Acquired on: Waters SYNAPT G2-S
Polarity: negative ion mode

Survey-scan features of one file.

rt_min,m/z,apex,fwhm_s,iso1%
7.40,207.138,3.3e2,7,-
7.42,525.248,3.0e3,5,31
7.42,447.239,1.2e3,9,-
7.42,193.087,9.1e2,7,-
7.42,233.119,8.5e2,4,-
7.42,1135.537,8.1e2,3,-
7.42,305.177,6.7e2,6,-
7.42,376.997,3.2e2,15,-
7.42,326.142,3.0e2,7,-
7.44,381.192,1.2e3,3,-
7.44,386.165,2.7e2,10,-
7.46,361.167,7.0e2,8,-
7.46,447.242,4.1e2,15,-
7.47,367.177,6.1e2,7,-
7.47,311.149,4.9e2,7,-
7.47,204.982,4.0e2,11,-
7.47,273.028,3.4e2,7,-
7.47,362.171,3.1e2,8,-
7.49,395.208,5.0e2,8,-
7.49,279.124,3.7e2,29,-
7.49,326.146,3.4e2,10,-
7.49,527.040,3.4e2,22,-
7.51,1037.538,1.9e3,5,-
7.51,333.008,1.4e3,76,-
7.51,277.145,1.1e3,5,-
7.51,351.055,1.0e3,8,-
7.51,327.218,6.4e2,6,-
7.51,130.966,6.0e2,21,-
7.51,409.187,5.5e2,5,-
7.51,1067.553,5.2e2,4,-
7.51,611.142,3.7e2,5,-
7.54,293.140,2.1e3,17,23
7.54,309.171,7.8e2,11,-
7.54,513.074,6.8e2,12,-
7.54,277.109,4.7e2,5,-
7.54,296.096,3.9e2,13,-
7.54,350.006,3.0e2,43,-
7.54,253.018,2.9e2,10,-
7.55,403.176,9.3e2,5,-
7.55,313.238,7.3e2,7,-
7.55,279.197,5.5e2,5,-
7.55,173.061,4.1e2,10,-
7.55,405.193,3.6e2,7,-
7.55,146.961,3.0e2,31,-
7.55,563.015,2.9e2,20,-
7.57,335.187,6.6e2,6,-
7.57,542.033,4.1e2,23,-
7.57,379.212,3.9e2,13,-
7.57,209.118,3.8e2,4,-
7.57,200.989,3.1e2,12,-
7.59,303.126,9.5e2,10,23
7.59,372.185,4.5e2,11,-
7.59,323.025,4.3e2,6,-
7.59,201.112,3.6e2,6,-
7.59,173.998,3.1e2,7,-
7.61,379.014,1.7e3,8,24
7.61,922.490,5.5e2,4,-
7.61,398.127,3.8e2,7,-
7.62,337.040,6.4e2,55,-
7.62,315.254,5.6e2,8,-
7.62,271.061,3.8e2,9,-
7.62,186.930,2.7e2,43,-
7.64,615.356,2.0e3,4,-
7.64,268.038,1.1e3,9,-
7.64,305.142,9.2e2,10,-
7.64,299.058,6.4e2,7,-
7.64,716.180,4.4e2,7,-
7.64,714.182,3.7e2,8,-
7.64,270.050,2.9e2,33,-
7.64,403.048,2.8e2,8,-
7.64,385.079,2.8e2,8,-
7.66,309.207,1.4e3,6,22
7.66,259.065,7.0e2,10,-
7.66,243.196,5.8e2,8,-
7.67,343.213,1.7e3,4,-
7.67,351.019,5.9e2,9,-
7.67,352.186,4.5e2,5,-
7.69,237.113,1.5e3,14,-
7.69,253.051,8.2e2,33,-
7.69,361.079,7.3e2,7,-
7.69,350.035,2.9e2,11,-
7.72,535.256,3.8e3,5,34
7.72,321.207,4.1e2,9,-
7.72,563.011,3.9e2,8,-
7.72,291.038,3.3e2,10,-
7.74,223.170,7.3e2,5,-
7.74,313.061,3.4e2,40,-
7.74,562.994,2.7e2,20,-
7.75,199.997,2.9e3,92,-
7.75,377.198,1.1e3,17,27
7.75,207.994,5.5e2,16,-
7.75,283.264,3.0e2,29,-
7.75,215.002,2.7e2,17,-
7.77,209.085,4.5e3,10,9
7.77,333.172,2.2e3,14,28
7.77,293.177,5.6e2,4,-
7.77,477.172,4.2e2,10,-
7.77,317.107,3.5e2,7,-
7.77,815.390,3.3e2,8,-
7.77,724.266,3.0e2,11,-
7.79,702.282,2.1e3,13,36
7.79,275.060,1.1e3,8,18
7.79,794.409,8.7e2,16,-
7.79,764.435,4.9e2,6,-
7.79,337.166,3.7e2,5,-
7.79,417.192,3.6e2,4,-
7.79,375.183,3.6e2,26,-
7.81,526.252,3.8e2,9,-
7.81,277.111,2.7e2,12,-
7.82,351.182,3.1e3,5,-
7.82,279.198,4.6e2,5,-
7.82,895.404,4.2e2,11,49
7.82,333.135,4.0e2,6,-
7.82,360.148,3.5e2,15,-
7.82,542.037,3.1e2,15,-
7.84,257.049,1.1e3,4,-
7.87,201.113,4.4e2,6,-
7.87,895.388,2.8e2,7,-
7.90,394.170,2.8e2,13,-
7.92,311.224,3.6e3,8,22
7.92,304.160,4.1e2,12,-
7.92,566.279,3.1e2,8,-
7.92,207.104,3.0e2,6,-
7.94,445.224,9.8e2,8,19
7.94,390.143,8.0e2,10,42
7.94,379.210,5.4e2,15,-
7.94,328.160,4.1e2,13,-
7.94,257.214,4.0e2,6,-
7.94,327.217,2.8e2,8,-
7.94,185.119,2.7e2,7,-
7.95,335.224,1.1e3,4,-
7.95,387.094,4.1e2,9,-
7.95,444.082,3.5e2,9,-
7.97,412.143,1.0e3,9,21
7.97,953.441,4.5e2,37,-
7.99,499.219,2.8e2,33,-
8.01,791.395,6.8e2,9,-
8.02,351.183,1.9e3,8,25
8.02,422.983,4.6e2,30,-
8.02,809.390,2.7e2,11,-
8.04,313.240,1.0e3,5,25
8.04,794.404,8.1e2,7,42
8.04,377.160,6.6e2,5,20
8.04,341.005,3.6e2,8,-
8.04,334.014,2.8e2,10,-
8.06,315.255,3.5e3,4,-
8.06,529.067,1.0e3,33,-
8.09,307.156,1.6e3,12,27
8.09,415.178,5.1e2,5,-
8.09,393.194,4.9e2,7,-
8.09,792.400,3.8e2,24,-
8.10,361.200,8.6e2,6,-
8.10,393.140,7.2e2,3,-
8.10,343.251,5.2e2,7,-
8.10,391.177,3.7e2,18,-
8.10,309.174,3.6e2,15,-
8.10,337.043,2.9e2,6,-
8.10,702.275,2.9e2,14,-
8.12,365.198,1.7e3,8,18
8.12,309.208,9.4e2,8,-
8.12,269.213,8.7e2,4,-
8.12,347.190,2.7e2,12,-
8.14,200.994,4.2e2,29,-
8.15,342.139,2.8e3,10,22
8.15,371.244,2.0e3,4,-
8.15,538.316,1.5e3,3,-
8.15,478.295,9.0e2,3,-
8.15,493.039,6.6e2,17,-
8.15,939.427,3.4e2,18,64
8.17,355.250,3.3e3,3,-
8.17,295.228,2.5e3,3,-
8.17,638.332,1.1e3,4,-
8.17,200.498,6.3e2,40,-
8.19,271.064,3.2e3,6,-
8.19,443.208,5.9e2,6,-
8.19,526.041,4.5e2,9,-
8.19,377.193,3.7e2,7,-
8.19,319.156,3.2e2,19,-
8.19,239.129,2.9e2,6,-
8.21,251.129,2.1e3,15,18
8.21,777.373,1.5e3,48,47
8.21,347.187,6.5e2,21,-
8.21,317.212,5.7e2,11,-
8.21,795.414,4.4e2,7,-
8.21,461.257,3.5e2,7,-
8.22,954.443,3.6e2,4,-
8.22,311.169,2.9e2,47,-
8.22,279.124,2.8e2,7,-
8.24,447.135,7.7e2,10,-
8.24,291.197,6.7e2,10,-
8.24,470.350,6.3e2,6,-
8.27,612.331,4.9e2,7,-
8.27,249.113,4.5e2,12,-
8.29,791.388,1.1e3,21,-
8.29,438.957,3.1e2,42,-
8.30,371.129,1.2e3,28,-
8.30,459.239,1.1e3,7,-
8.30,299.223,1.0e3,4,-
8.30,367.212,5.9e2,15,-
8.30,321.207,2.7e2,6,-
